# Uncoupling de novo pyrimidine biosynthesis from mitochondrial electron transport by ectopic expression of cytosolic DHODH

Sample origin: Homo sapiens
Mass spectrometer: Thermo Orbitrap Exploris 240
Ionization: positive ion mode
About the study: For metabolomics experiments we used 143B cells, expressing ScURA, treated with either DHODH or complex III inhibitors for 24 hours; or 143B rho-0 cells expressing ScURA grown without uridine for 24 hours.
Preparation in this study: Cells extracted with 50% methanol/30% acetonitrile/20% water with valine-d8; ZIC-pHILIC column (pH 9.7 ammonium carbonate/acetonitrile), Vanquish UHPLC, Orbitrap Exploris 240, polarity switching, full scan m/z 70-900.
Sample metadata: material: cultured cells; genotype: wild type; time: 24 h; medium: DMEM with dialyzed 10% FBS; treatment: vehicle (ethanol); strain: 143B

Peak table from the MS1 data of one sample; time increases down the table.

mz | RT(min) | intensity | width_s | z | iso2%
264.253 | 17.68 | 7.8e4 | 182 | - | -
236.201 | 17.68 | 7.6e4 | 20 | - | -
278.211 | 17.69 | 8.6e4 | 15 | - | -
238.180 | 17.71 | 1.1e5 | 36 | - | -
235.180 | 17.71 | 6.8e4 | 22 | - | -
234.918 | 17.72 | 1.1e6 | 4 | - | -
274.910 | 17.72 | 1.1e6 | 4 | - | -
264.899 | 17.72 | 5.2e5 | 65 | - | -
286.881 | 17.72 | 3.2e5 | 4 | - | -
326.874 | 17.72 | 1.8e5 | 4 | - | -
250.892 | 17.72 | 1.6e5 | 6 | - | -
232.181 | 17.72 | 1.1e5 | 21 | - | -
348.882 | 17.72 | 7.7e4 | 8 | - | -
324.217 | 17.74 | 1.9e5 | 15 | 1 | -
181.134 | 17.74 | 9.0e4 | 34 | - | -
279.159 | 17.76 | 6.1e5 | 16 | 1 | -
275.176 | 17.76 | 2.4e5 | 19 | 1 | -
149.023 | 17.76 | 2.1e5 | 15 | - | -
258.243 | 17.76 | 1.2e5 | 16 | - | -
209.154 | 17.76 | 1.0e5 | 35 | - | -
225.196 | 17.77 | 2.3e5 | 45 | - | -
182.118 | 17.77 | 8.5e4 | 29 | - | -
87.092 | 17.79 | 1.3e5 | 129 | - | -
272.258 | 17.80 | 2.1e5 | 34 | 1 | -
254.248 | 17.82 | 7.2e4 | 15 | - | -
171.149 | 17.85 | 5.8e5 | 302 | - | -
231.186 | 17.85 | 1.4e5 | 15 | - | -
240.144 | 17.85 | 1.1e5 | 9 | - | -
336.275 | 17.85 | 9.6e4 | 492 | - | -
280.873 | 17.85 | 7.0e4 | 73 | - | -
340.894 | 17.87 | 1.3e5 | 71 | - | -
111.092 | 17.87 | 1.3e5 | 123 | - | -
247.181 | 17.87 | 6.8e4 | 15 | - | -
391.284 | 17.88 | 1.2e5 | 22 | 1 | -
220.170 | 17.88 | 7.6e4 | 17 | - | -
171.113 | 17.91 | 1.2e6 | 10 | - | -
419.316 | 17.93 | 1.1e5 | 25 | - | -
212.099 | 17.94 | 7.9e4 | 5 | - | -
240.144 | 17.99 | 1.1e5 | 78 | - | -
432.023 | 17.99 | 8.3e4 | 77 | - | -
139.123 | 18.01 | 1.1e5 | 315 | - | -
663.454 | 18.01 | 1.0e5 | 33 | 1 | -
708.512 | 18.02 | 1.0e5 | 34 | - | -
339.345 | 18.05 | 1.1e5 | 20 | - | -
680.481 | 18.07 | 1.6e5 | 41 | - | -
383.400 | 18.09 | 1.1e5 | 21 | - | -
338.342 | 18.10 | 4.9e5 | 19 | - | -
310.192 | 18.10 | 1.5e5 | 19 | 1 | -
103.087 | 18.10 | 8.5e4 | 6 | - | -
681.484 | 18.13 | 8.2e4 | 34 | - | -
171.113 | 18.23 | 1.1e6 | 9 | - | -
128.954 | 18.23 | 6.1e5 | 5 | - | -
362.876 | 18.23 | 8.6e4 | 72 | - | -
202.922 | 18.23 | 7.1e4 | 86 | - | -
128.954 | 18.31 | 6.3e5 | 4 | - | -
72.081 | 18.31 | 2.9e5 | 146 | - | -
113.107 | 18.32 | 3.8e5 | 136 | - | -
143.154 | 18.34 | 8.2e4 | 145 | - | -
115.123 | 18.36 | 3.7e5 | 156 | - | -
128.954 | 18.51 | 6.8e5 | 16 | - | -
158.165 | 18.51 | 9.8e4 | 129 | - | -
171.113 | 18.61 | 9.3e5 | 4 | - | -
186.912 | 18.61 | 1.3e5 | 101 | - | -
128.954 | 18.64 | 7.1e5 | 13 | - | -
171.113 | 18.67 | 9.3e5 | 4 | - | -
171.113 | 18.75 | 8.7e5 | 8 | - | -
128.954 | 18.86 | 6.8e5 | 9 | - | -
98.071 | 18.86 | 9.1e4 | 4 | - | -
194.085 | 18.88 | 4.7e5 | 77 | - | -
315.301 | 18.94 | 2.7e5 | 37 | 1 | -
226.905 | 18.96 | 1.0e5 | 176 | - | -
171.113 | 18.99 | 8.1e5 | 6 | - | -
128.954 | 19.01 | 7.0e5 | 9 | - | -
250.892 | 19.02 | 8.6e4 | 196 | - | -
184.181 | 19.06 | 1.7e5 | 138 | - | -
103.087 | 19.06 | 8.5e4 | 6 | - | -
128.954 | 19.09 | 7.0e5 | 10 | - | -
171.113 | 19.15 | 7.7e5 | 23 | - | -
128.954 | 19.31 | 7.1e5 | 4 | - | -
240.144 | 19.31 | 9.7e4 | 4 | - | -
340.882 | 19.35 | 9.1e4 | 173 | - | -
240.144 | 19.38 | 8.7e4 | 5 | - | -
128.954 | 19.39 | 6.6e5 | 5 | - | -
212.212 | 19.41 | 1.6e5 | 143 | - | -
128.954 | 19.44 | 7.3e5 | 12 | - | -
171.113 | 19.44 | 6.8e5 | 7 | - | -
274.910 | 19.44 | 2.1e5 | 198 | - | -
240.144 | 19.51 | 9.1e4 | 8 | - | -
240.144 | 19.62 | 8.3e4 | 9 | - | -
230.248 | 19.64 | 6.8e4 | 45 | - | -
128.954 | 19.65 | 6.4e5 | 8 | - | -
171.113 | 19.72 | 6.4e5 | 8 | - | -
239.149 | 19.72 | 4.1e5 | 71 | - | -
240.143 | 19.72 | 9.4e4 | 11 | - | -
85.076 | 19.75 | 5.7e5 | 4 | - | -
171.149 | 19.75 | 5.5e5 | 10 | - | -
103.087 | 19.75 | 2.2e5 | 4 | - | -
98.071 | 19.75 | 1.7e5 | 4 | - | -
128.954 | 19.78 | 6.7e5 | 47 | - | -
85.076 | 19.90 | 4.7e5 | 4 | - | -
103.087 | 19.90 | 1.6e5 | 4 | - | -
98.071 | 19.90 | 1.5e5 | 4 | - | -
171.113 | 19.93 | 6.5e5 | 13 | - | -
85.076 | 20.07 | 2.3e5 | 4 | - | -
103.087 | 20.07 | 1.2e5 | 4 | - | -
240.143 | 20.22 | 9.9e4 | 68 | - | -
171.113 | 20.27 | 6.9e5 | 22 | - | -
85.076 | 20.28 | 5.0e5 | 4 | - | -
103.087 | 20.28 | 1.9e5 | 4 | - | -
85.076 | 20.41 | 2.8e5 | 4 | - | -
98.071 | 20.41 | 1.1e5 | 4 | - | -
103.087 | 20.41 | 1.1e5 | 4 | - | -
171.113 | 20.51 | 7.5e5 | 13 | - | -
194.085 | 20.52 | 3.8e5 | 13 | - | -
194.085 | 20.59 | 3.7e5 | 9 | - | -
128.954 | 20.62 | 6.2e5 | 22 | - | -
240.144 | 20.62 | 9.0e4 | 16 | - | -
85.076 | 20.64 | 3.6e5 | 4 | - | -
98.071 | 20.64 | 1.6e5 | 4 | - | -
103.087 | 20.64 | 1.4e5 | 4 | - | -
171.149 | 20.73 | 5.3e5 | 70 | - | -
171.113 | 20.83 | 8.7e5 | 22 | - | -
85.076 | 20.85 | 3.9e5 | 4 | - | -
103.087 | 20.85 | 1.5e5 | 4 | - | -
98.071 | 20.85 | 9.3e4 | 4 | - | -
194.085 | 20.89 | 3.6e5 | 18 | - | -
128.954 | 20.96 | 5.7e5 | 12 | - | -
239.149 | 20.96 | 3.9e5 | 66 | - | -
171.113 | 20.99 | 8.7e5 | 7 | - | -
171.149 | 21.02 | 5.3e5 | 10 | - | -
187.126 | 21.02 | 1.7e5 | 496 | - | -
171.113 | 21.12 | 9.0e5 | 6 | - | -
104.071 | 21.14 | 6.8e5 | 74 | - | -
128.954 | 21.15 | 5.9e5 | 27 | - | -
240.143 | 21.15 | 1.0e5 | 124 | - | -
171.149 | 21.26 | 5.4e5 | 34 | - | -
85.076 | 21.26 | 3.4e5 | 7 | - | -
103.087 | 21.26 | 1.6e5 | 7 | - | -
194.085 | 21.31 | 3.9e5 | 33 | - | -
98.071 | 21.31 | 8.6e4 | 7 | - | -
171.113 | 21.39 | 9.8e5 | 18 | - | -
171.113 | 21.62 | 9.9e5 | 9 | - | -
171.113 | 21.68 | 1.0e6 | 4 | - | -
85.076 | 21.71 | 3.2e5 | 4 | - | -
103.087 | 21.71 | 1.5e5 | 4 | - | -
98.071 | 21.71 | 8.7e4 | 5 | - | -
239.139 | 21.73 | 8.1e5 | 24 | - | -
128.954 | 21.74 | 5.1e5 | 10 | - | -
171.149 | 21.78 | 5.1e5 | 10 | - | -
171.113 | 21.83 | 1.1e6 | 5 | - | -
171.113 | 21.94 | 1.1e6 | 7 | - | -
171.149 | 21.95 | 5.5e5 | 26 | - | -
128.954 | 21.99 | 4.8e5 | 10 | - | -
171.113 | 22.05 | 1.1e6 | 7 | - | -
128.954 | 22.13 | 4.8e5 | 10 | - | -
194.085 | 22.24 | 4.1e5 | 40 | - | -
217.107 | 22.24 | 7.7e4 | 92 | - | -
171.113 | 22.26 | 1.1e6 | 14 | - | -
128.954 | 22.45 | 4.5e5 | 9 | - | -
194.085 | 22.48 | 4.1e5 | 10 | - | -
171.113 | 22.55 | 1.1e6 | 16 | - | -
171.149 | 22.56 | 5.2e5 | 23 | - | -
239.149 | 22.61 | 3.7e5 | 25 | - | -
128.954 | 22.63 | 4.4e5 | 12 | - | -
194.085 | 22.63 | 4.2e5 | 6 | - | -
171.113 | 22.71 | 1.2e6 | 8 | - | -
171.149 | 22.74 | 5.2e5 | 12 | - | -
194.085 | 22.79 | 4.3e5 | 10 | - | -
217.107 | 22.84 | 7.0e4 | 13 | - | -
171.149 | 22.87 | 5.3e5 | 9 | - | -
194.085 | 22.89 | 4.3e5 | 5 | - | -
104.071 | 22.92 | 9.9e5 | 104 | - | -
